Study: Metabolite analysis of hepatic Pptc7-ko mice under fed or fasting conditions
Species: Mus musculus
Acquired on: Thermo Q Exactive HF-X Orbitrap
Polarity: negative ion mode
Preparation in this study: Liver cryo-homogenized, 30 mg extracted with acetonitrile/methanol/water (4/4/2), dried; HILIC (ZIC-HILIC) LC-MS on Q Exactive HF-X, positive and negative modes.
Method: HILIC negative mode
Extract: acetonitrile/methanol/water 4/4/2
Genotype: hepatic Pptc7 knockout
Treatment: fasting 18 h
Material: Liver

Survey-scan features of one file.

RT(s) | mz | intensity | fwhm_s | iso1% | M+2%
348 | 91.029 | 1.1e6 | 5 | - | -
350 | 116.024 | 1.7e6 | 24 | - | -
351 | 119.975 | 2.9e6 | 21 | - | -
352 | 91.029 | 1.1e6 | 7 | - | -
353 | 177.040 | 1.3e6 | 20 | - | -
356 | 116.024 | 1.7e6 | 4 | - | -
357 | 116.927 | 2.6e6 | 2 | - | -
359 | 91.029 | 1.1e6 | 6 | - | -
360 | 116.927 | 2.6e6 | 6 | - | -
361 | 513.530 | 1.1e6 | 3 | 29 | -
361 | 140.907 | 6.9e5 | 3 | - | -
361 | 154.876 | 6.7e5 | 3 | - | -
361 | 774.544 | 6.3e5 | 17 | 63 | -
361 | 146.850 | 5.8e5 | 3 | - | -
362 | 135.970 | 2.7e6 | 9 | - | -
362 | 85.003 | 2.0e6 | 7 | - | -
362 | 116.024 | 2.0e6 | 6 | - | -
365 | 135.970 | 2.4e6 | 3 | - | -
365 | 116.927 | 2.4e6 | 4 | - | -
366 | 91.029 | 1.1e6 | 10 | - | -
367 | 748.527 | 7.4e5 | 39 | - | -
367 | 116.024 | 1.5e6 | 2 | - | -
368 | 119.975 | 2.7e6 | 10 | - | -
368 | 151.025 | 9.0e5 | 35 | - | -
369 | 116.927 | 2.4e6 | 3 | - | -
369 | 85.003 | 1.9e6 | 8 | - | -
369 | 71.013 | 1.7e6 | 24 | - | -
369 | 162.939 | 1.3e6 | 274 | - | -
369 | 159.964 | 6.5e5 | 274 | - | -
370 | 135.970 | 2.6e6 | 5 | - | -
370 | 116.024 | 1.7e6 | 8 | - | -
371 | 746.513 | 1.5e6 | 26 | - | -
373 | 750.544 | 6.5e5 | 29 | - | -
373 | 515.028 | 5.9e5 | 3 | - | -
373 | 747.516 | 7.4e5 | 23 | - | -
375 | 116.927 | 2.1e6 | 3 | - | -
376 | 84.950 | 3.4e6 | 103 | - | -
376 | 85.003 | 2.0e6 | 2 | - | -
376 | 162.981 | 1.9e6 | 353 | - | -
376 | 93.008 | 1.4e6 | 24 | 8 | -
376 | 91.029 | 1.1e6 | 6 | - | -
378 | 158.081 | 3.0e6 | 73 | 9 | -
378 | 116.927 | 2.4e6 | 10 | - | -
380 | 722.513 | 2.1e6 | 17 | 40 | 12
380 | 597.291 | 1.8e6 | 58 | - | -
380 | 723.479 | 1.0e6 | 24 | 80 | -
380 | 870.527 | 9.3e5 | 15 | - | -
380 | 351.220 | 6.0e5 | 67 | - | -
381 | 513.528 | 1.5e6 | 2 | - | -
381 | 91.029 | 1.0e6 | 5 | - | -
381 | 515.031 | 7.2e5 | 3 | - | -
383 | 135.970 | 3.1e6 | 23 | - | -
383 | 116.024 | 1.7e6 | 5 | - | -
383 | 85.003 | 2.0e6 | 9 | - | -
385 | 94.980 | 2.8e6 | 2 | - | -
385 | 190.054 | 1.7e6 | 18 | - | -
386 | 84.950 | 3.1e6 | 5 | - | -
386 | 91.029 | 1.0e6 | 4 | - | -
387 | 85.003 | 1.8e6 | 3 | - | -
389 | 84.950 | 3.1e6 | 4 | - | -
389 | 116.024 | 1.9e6 | 5 | - | -
389 | 85.003 | 2.1e6 | 10 | - | -
389 | 93.008 | 1.3e6 | 39 | - | -
391 | 786.508 | 1.8e6 | 18 | 50 | -
392 | 91.029 | 1.1e6 | 6 | - | -
392 | 776.524 | 9.5e5 | 12 | - | -
392 | 846.524 | 9.0e5 | 15 | 41 | -
392 | 849.544 | 6.7e5 | 12 | - | -
392 | 514.495 | 6.0e5 | 18 | 31 | -
392 | 116.927 | 2.2e6 | 12 | - | -
392 | 116.024 | 2.0e6 | 7 | - | -
392 | 489.277 | 5.8e5 | 32 | 35 | -
393 | 768.546 | 3.9e6 | 12 | 26 | -
393 | 517.284 | 2.9e6 | 36 | - | -
393 | 724.988 | 8.5e5 | 17 | - | -
393 | 327.233 | 6.0e5 | 15 | - | -
393 | 513.527 | 1.6e6 | 9 | 33 | -
393 | 485.282 | 1.2e6 | 66 | - | -
393 | 199.996 | 1.2e6 | 18 | - | -
394 | 98.024 | 1.8e6 | 14 | - | -
395 | 760.492 | 4.1e6 | 12 | 49 | -
395 | 515.031 | 1.3e6 | 9 | 27 | -
395 | 848.541 | 1.2e6 | 12 | - | -
395 | 954.534 | 1.1e6 | 9 | - | -
395 | 724.485 | 1.0e6 | 20 | 52 | -
395 | 937.476 | 6.8e5 | 8 | - | -
395 | 530.279 | 5.9e5 | 29 | - | -
395 | 844.511 | 3.0e6 | 13 | 52 | -
395 | 226.996 | 2.4e6 | 158 | - | -
395 | 752.523 | 1.1e6 | 12 | 39 | -
396 | 84.950 | 3.2e6 | 7 | - | -
397 | 936.473 | 1.1e6 | 12 | - | -
397 | 955.538 | 5.8e5 | 12 | - | -
398 | 119.975 | 3.0e6 | 31 | - | -
398 | 91.029 | 9.7e5 | 6 | - | -
399 | 116.927 | 2.2e6 | 5 | - | -
399 | 116.024 | 1.8e6 | 4 | - | -
400 | 84.950 | 3.3e6 | 25 | - | -
400 | 85.003 | 1.9e6 | 5 | - | -
400 | 197.031 | 1.7e6 | 19 | - | -
401 | 255.018 | 3.3e6 | 155 | - | -
401 | 135.970 | 2.7e6 | 5 | - | -
401 | 820.511 | 1.2e6 | 7 | 47 | -
401 | 91.029 | 1.0e6 | 3 | - | -
401 | 379.212 | 6.5e5 | 37 | - | -
402 | 736.492 | 4.9e6 | 10 | 54 | -
402 | 328.963 | 8.3e5 | 23 | - | -
403 | 116.024 | 1.7e6 | 3 | - | -
404 | 111.008 | 2.8e6 | 26 | - | -
404 | 135.970 | 2.4e6 | 5 | - | -
404 | 85.028 | 6.8e5 | 107 | - | -
404 | 396.931 | 6.5e5 | 19 | - | -
405 | 156.066 | 9.9e5 | 28 | - | -
406 | 136.990 | 1.5e6 | 145 | - | -
406 | 435.861 | 7.5e5 | 19 | - | -
406 | 119.975 | 2.6e6 | 16 | - | -
406 | 204.066 | 1.5e6 | 17 | 15 | -
406 | 140.908 | 6.9e5 | 3 | - | -
406 | 146.850 | 6.7e5 | 6 | - | -
406 | 154.876 | 6.4e5 | 3 | - | -
407 | 208.934 | 6.3e5 | 40 | - | -
408 | 822.526 | 9.4e5 | 9 | - | -
408 | 824.540 | 7.4e5 | 7 | 40 | -
409 | 91.029 | 9.7e5 | 5 | - | -
409 | 256.019 | 1.0e6 | 93 | - | -
409 | 414.887 | 9.2e5 | 18 | - | -
409 | 114.935 | 7.9e5 | 5 | - | -
409 | 209.045 | 5.6e5 | 32 | - | -
410 | 135.970 | 2.4e6 | 5 | - | -
410 | 744.547 | 1.6e6 | 8 | - | -
410 | 87.008 | 1.2e6 | 102 | - | -
410 | 712.492 | 3.4e6 | 8 | 51 | -
410 | 274.880 | 7.2e5 | 19 | - | -
410 | 728.523 | 5.9e5 | 7 | 61 | -
411 | 370.868 | 3.9e6 | 20 | 26 | -
411 | 235.953 | 3.8e6 | 42 | - | -
411 | 796.511 | 1.3e6 | 7 | 55 | 17
411 | 313.931 | 1.1e6 | 24 | - | -
411 | 430.835 | 9.1e5 | 84 | 35 | -
411 | 314.873 | 8.6e5 | 20 | - | -
411 | 310.956 | 7.7e5 | 20 | - | -
411 | 474.853 | 7.1e5 | 19 | - | -
411 | 494.828 | 6.6e5 | 18 | - | -
411 | 352.857 | 6.2e5 | 20 | - | -
411 | 392.850 | 6.1e5 | 19 | - | -
411 | 294.942 | 6.0e5 | 20 | - | -
411 | 375.894 | 5.8e5 | 19 | - | -
411 | 436.857 | 5.5e5 | 19 | - | -
411 | 85.003 | 1.9e6 | 12 | - | -
411 | 293.945 | 9.0e5 | 22 | - | -
411 | 234.928 | 7.7e5 | 20 | - | -
412 | 116.024 | 1.8e6 | 6 | - | -
412 | 254.906 | 7.3e5 | 19 | - | -
412 | 98.948 | 7.0e5 | 310 | - | -
413 | 512.268 | 2.2e6 | 14 | 26 | -
413 | 336.909 | 7.3e5 | 19 | - | -
414 | 207.993 | 1.1e6 | 12 | 18 | -
414 | 244.897 | 5.7e5 | 19 | - | -
415 | 305.023 | 1.1e6 | 19 | - | -
415 | 372.865 | 6.7e5 | 21 | - | -
415 | 140.985 | 6.6e5 | 23 | - | -
415 | 94.980 | 4.1e6 | 53 | - | -
416 | 156.000 | 2.9e6 | 340 | - | -
417 | 148.969 | 7.3e5 | 41 | - | -
417 | 91.029 | 9.6e5 | 4 | - | -
418 | 174.954 | 3.1e6 | 20 | - | -
418 | 524.278 | 1.2e6 | 30 | 37 | -
418 | 349.076 | 1.0e6 | 5 | - | -
418 | 167.931 | 7.1e5 | 28 | - | -
419 | 173.957 | 4.3e6 | 22 | 14 | -
419 | 155.946 | 8.5e5 | 22 | - | -
419 | 233.978 | 6.1e5 | 22 | - | -
420 | 85.003 | 1.8e6 | 10 | - | -
420 | 91.029 | 9.8e5 | 5 | - | -
420 | 296.073 | 8.9e5 | 10 | - | -
420 | 946.579 | 8.1e5 | 6 | 63 | -
420 | 922.579 | 5.5e5 | 8 | 58 | -
420 | 71.013 | 2.0e6 | 51 | - | -
421 | 890.592 | 3.6e6 | 6 | 59 | -
421 | 790.538 | 3.4e6 | 7 | - | -
421 | 867.549 | 9.8e5 | 8 | - | -
421 | 792.548 | 8.3e5 | 7 | 34 | -
421 | 84.044 | 7.6e5 | 11 | - | -
421 | 214.108 | 6.6e5 | 9 | - | -
421 | 892.607 | 4.6e6 | 7 | 59 | 20
421 | 176.038 | 3.6e6 | 7 | 8 | 5
421 | 909.550 | 2.4e6 | 5 | 57 | -
421 | 848.563 | 1.1e6 | 7 | 51 | -
421 | 899.566 | 8.6e5 | 5 | 63 | -
421 | 794.571 | 8.4e5 | 7 | 43 | -
422 | 84.950 | 2.0e6 | 2 | - | -
424 | 847.560 | 1.9e6 | 8 | - | -
424 | 137.986 | 1.1e6 | 73 | - | -
424 | 871.534 | 1.4e6 | 5 | 63 | 17
424 | 881.519 | 1.1e6 | 6 | 60 | -
424 | 170.996 | 1.0e6 | 14 | - | -
424 | 263.140 | 6.7e5 | 6 | 20 | -
424 | 147.029 | 6.7e5 | 44 | - | -
425 | 791.541 | 1.5e6 | 7 | - | -
425 | 766.539 | 4.3e6 | 7 | 43 | -
